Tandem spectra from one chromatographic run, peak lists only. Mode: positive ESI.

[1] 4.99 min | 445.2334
DOMINANT (> 60 %): m/z 181.084 195.099 253.141 313.162 371.205
MAJOR (25–60 %): m/z 137.057 139.073 183.063 237.147 239.126 255.121
MINOR (5–25 %): m/z 123.042 197.079 197.115 297.167 311.183 313.198 385.256

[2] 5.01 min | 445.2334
DOMINANT (> 60 %): m/z 195.079 253.109 313.163 371.194
MAJOR (25–60 %): m/z 181.144 311.167 385.321
MINOR (5–25 %): m/z 137.047 183.029 197.137 237.256 239.160 255.101 295.117 297.170 415.276 427.275 429.172

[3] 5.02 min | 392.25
DOMINANT (> 60 %): m/z 308.197
MAJOR (25–60 %): m/z 307.185 374.244 392.253
MINOR (5–25 %): m/z 306.182
TRACE (≤ 5 %): m/z 207.113 289.178 290.183

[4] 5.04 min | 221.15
DOMINANT (> 60 %): m/z 99.031 203.114
MAJOR (25–60 %): m/z 165.073
MINOR (5–25 %): m/z 123.082 149.173 151.075 161.117 163.129 175.162 179.203 193.189
TRACE (≤ 5 %): m/z 113.150 125.097 133.111 137.164 145.043 177.187 189.158

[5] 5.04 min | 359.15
DOMINANT (> 60 %): m/z 302.187
MAJOR (25–60 %): m/z 91.054 303.190
TRACE (≤ 5 %): m/z 105.033 123.042 137.057 197.079 271.112 275.177

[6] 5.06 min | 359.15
DOMINANT (> 60 %): m/z 251.115 302.218 303.194
MAJOR (25–60 %): m/z 91.102 127.027 249.132 267.070 341.201
MINOR (5–25 %): m/z 97.079 123.041 145.119 219.191 231.125 271.182 285.186
TRACE (≤ 5 %): m/z 105.025 137.006 197.126

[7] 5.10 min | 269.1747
DOMINANT (> 60 %): m/z 165.164 209.154 269.172
MAJOR (25–60 %): m/z 109.101 123.117 137.096 139.076 153.091 163.148 181.086 205.159 233.154 251.165
MINOR (5–25 %): m/z 95.085 135.081 151.148 167.069 195.138

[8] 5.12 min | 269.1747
DOMINANT (> 60 %): m/z 251.167
MAJOR (25–60 %): m/z 233.113
MINOR (5–25 %): m/z 123.072 181.117 189.173 195.068 205.150 207.122 209.117 223.159
TRACE (≤ 5 %): m/z 137.126 151.141 163.116 165.120 177.119 191.105 237.157 252.224

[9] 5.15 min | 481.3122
DOMINANT (> 60 %): m/z 369.153 405.289 464.415
MAJOR (25–60 %): m/z 157.126 387.253 423.350 463.297
MINOR (5–25 %): m/z 123.166 181.155 215.069 221.240 255.213 353.234 393.390 407.351 421.281 449.420 451.332

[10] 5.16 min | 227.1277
DOMINANT (> 60 %): m/z 167.107 191.107 227.131
MAJOR (25–60 %): m/z 121.101 123.080 149.096 163.112 169.086 181.122 209.118 209.154
MINOR (5–25 %): m/z 107.085 109.065 109.101 113.059 135.117 139.112 191.180

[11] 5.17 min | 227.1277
DOMINANT (> 60 %): m/z 209.086
MAJOR (25–60 %): m/z 169.088 191.176
MINOR (5–25 %): m/z 167.115 181.155 185.118 210.158
TRACE (≤ 5 %): m/z 58.068 99.066 113.140 121.096 123.081 139.185 140.125 149.147 151.177 183.163 195.175

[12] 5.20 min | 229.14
DOMINANT (> 60 %): m/z 169.149 211.128
MAJOR (25–60 %): m/z 96.094
MINOR (5–25 %): m/z 123.103 151.183 155.185 156.098 171.113 173.223 176.193 183.059 185.204 187.126 193.120 201.177 212.232
TRACE (≤ 5 %): m/z 114.120 116.111

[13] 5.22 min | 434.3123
DOMINANT (> 60 %): m/z 376.335
MAJOR (25–60 %): m/z 417.297
MINOR (5–25 %): m/z 227.228 292.229 332.016 389.303 398.290 399.314 416.352 425.701
TRACE (≤ 5 %): m/z 153.131 155.122 284.896 328.781 359.165 371.393 391.801 415.413

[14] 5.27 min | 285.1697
DOMINANT (> 60 %): m/z 267.170
MAJOR (25–60 %): m/z 239.199
MINOR (5–25 %): m/z 123.043 167.182 183.159 197.250 211.186 221.220 225.134 229.182 249.157 268.152
TRACE (≤ 5 %): m/z 149.149 165.137 185.162 193.223 243.184 270.236

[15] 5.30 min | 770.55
DOMINANT (> 60 %): m/z 753.557
MAJOR (25–60 %): m/z 393.262 394.247 395.422 717.731 726.198 732.010 735.713
MINOR (5–25 %): m/z 342.203 361.340 400.742 629.721 695.321 708.525 727.821 734.414 752.805 754.531

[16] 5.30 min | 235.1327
DOMINANT (> 60 %): m/z 113.060 235.133
MAJOR (25–60 %): m/z 189.128 217.123
MINOR (5–25 %): m/z 95.049 123.080 135.081 149.060 161.097 167.071 175.112 177.128 179.071 189.091 193.122 193.159 217.086 217.159

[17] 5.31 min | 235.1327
DOMINANT (> 60 %): m/z 113.048 217.107
MAJOR (25–60 %): m/z 167.088
MINOR (5–25 %): m/z 135.099 175.175 177.114 179.090 189.127 193.126
TRACE (≤ 5 %): m/z 123.121 133.115 139.158 149.114 161.198 191.195 199.214 207.215 218.121

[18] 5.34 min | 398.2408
DOMINANT (> 60 %): m/z 380.267 381.266
MAJOR (25–60 %): m/z 297.002 351.427
MINOR (5–25 %): m/z 169.048 225.256 282.348 308.212 309.311 310.247 338.170 340.292 352.253 353.348 354.285 363.364 366.338 383.302

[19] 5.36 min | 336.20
DOMINANT (> 60 %): m/z 318.234
MAJOR (25–60 %): m/z 252.218
MINOR (5–25 %): m/z 98.983 101.121 123.145 245.202 291.221 300.275 308.366 319.277
TRACE (≤ 5 %): m/z 97.126 115.038 140.125 202.088 277.209 278.263 292.207 301.204

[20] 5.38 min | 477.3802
DOMINANT (> 60 %): m/z 102.105
MINOR (5–25 %): m/z 376.284 377.268 459.358
TRACE (≤ 5 %): m/z 255.194 271.094 329.183 345.246 403.208 419.343 460.363

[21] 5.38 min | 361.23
DOMINANT (> 60 %): m/z 91.054 361.225
MAJOR (25–60 %): m/z 92.057
MINOR (5–25 %): m/z 107.863 121.102 137.057 140.146 155.068 161.011 181.083 213.112 229.107 248.196 255.121 269.844 304.192 312.774 329.135

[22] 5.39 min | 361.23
DOMINANT (> 60 %): m/z 343.255
MINOR (5–25 %): m/z 155.154 197.205 213.154 251.105 252.186 253.292 255.136 260.200 269.161 271.286 287.159 298.112 303.316 304.306 325.336 329.247 344.290

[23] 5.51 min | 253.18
DOMINANT (> 60 %): m/z 235.165
MINOR (5–25 %): m/z 123.084 183.138 193.107 195.128 207.145 211.160 217.158 221.244
TRACE (≤ 5 %): m/z 113.042 125.072 137.056 165.102 175.199 177.092 179.224 189.156 197.111

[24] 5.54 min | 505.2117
DOMINANT (> 60 %): m/z 376.258 475.205
MAJOR (25–60 %): m/z 433.180 476.193 488.188
MINOR (5–25 %): m/z 130.073 445.247 462.152 487.295
TRACE (≤ 5 %): m/z 313.158 403.248 411.200 429.179 431.423 444.487 446.185 447.211 470.281

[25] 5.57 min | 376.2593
DOMINANT (> 60 %): m/z 293.193 358.281
MAJOR (25–60 %): m/z 302.243 359.208
MINOR (5–25 %): m/z 209.234 292.248
TRACE (≤ 5 %): m/z 275.227 294.043 303.172 341.290

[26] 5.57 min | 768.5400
DOMINANT (> 60 %): m/z 393.408 751.566
MAJOR (25–60 %): m/z 392.230
MINOR (5–25 %): m/z 374.425 375.380 376.319 377.185 394.232 398.835 400.166 611.552 626.544 647.516 652.722 668.119 705.885 733.599 750.664

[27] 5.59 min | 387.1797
DOMINANT (> 60 %): m/z 105.066
MAJOR (25–60 %): m/z 281.101 331.162
MINOR (5–25 %): m/z 119.026 127.029 233.095 263.087 265.094 327.227
TRACE (≤ 5 %): m/z 97.127 109.111 137.082 145.015 197.140 245.093 255.156 313.235 369.327

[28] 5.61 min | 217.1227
DOMINANT (> 60 %): m/z 189.137 199.163
MAJOR (25–60 %): m/z 155.139 173.111 200.203
MINOR (5–25 %): m/z 149.062 157.187 159.114 161.184 171.172 175.158 185.146 198.198
TRACE (≤ 5 %): m/z 125.070 129.147 147.166 152.184 176.087

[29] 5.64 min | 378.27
DOMINANT (> 60 %): m/z 294.183 359.327
MAJOR (25–60 %): m/z 293.233 295.181 303.231 304.233 360.283
MINOR (5–25 %): m/z 209.215 210.151 292.260

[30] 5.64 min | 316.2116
DOMINANT (> 60 %): m/z 316.212
MAJOR (25–60 %): m/z 102.091
MINOR (5–25 %): m/z 123.117 176.092 216.123
TRACE (≤ 5 %): m/z 115.039 128.107 133.050 159.065 184.170 260.151

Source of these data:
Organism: Homo sapiens
Acquired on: LTQ Orbitrap Velos
Material: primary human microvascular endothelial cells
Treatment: mock infection
Extract: MPLEx chloroform phase (lipids)
Time: 36 h
Method: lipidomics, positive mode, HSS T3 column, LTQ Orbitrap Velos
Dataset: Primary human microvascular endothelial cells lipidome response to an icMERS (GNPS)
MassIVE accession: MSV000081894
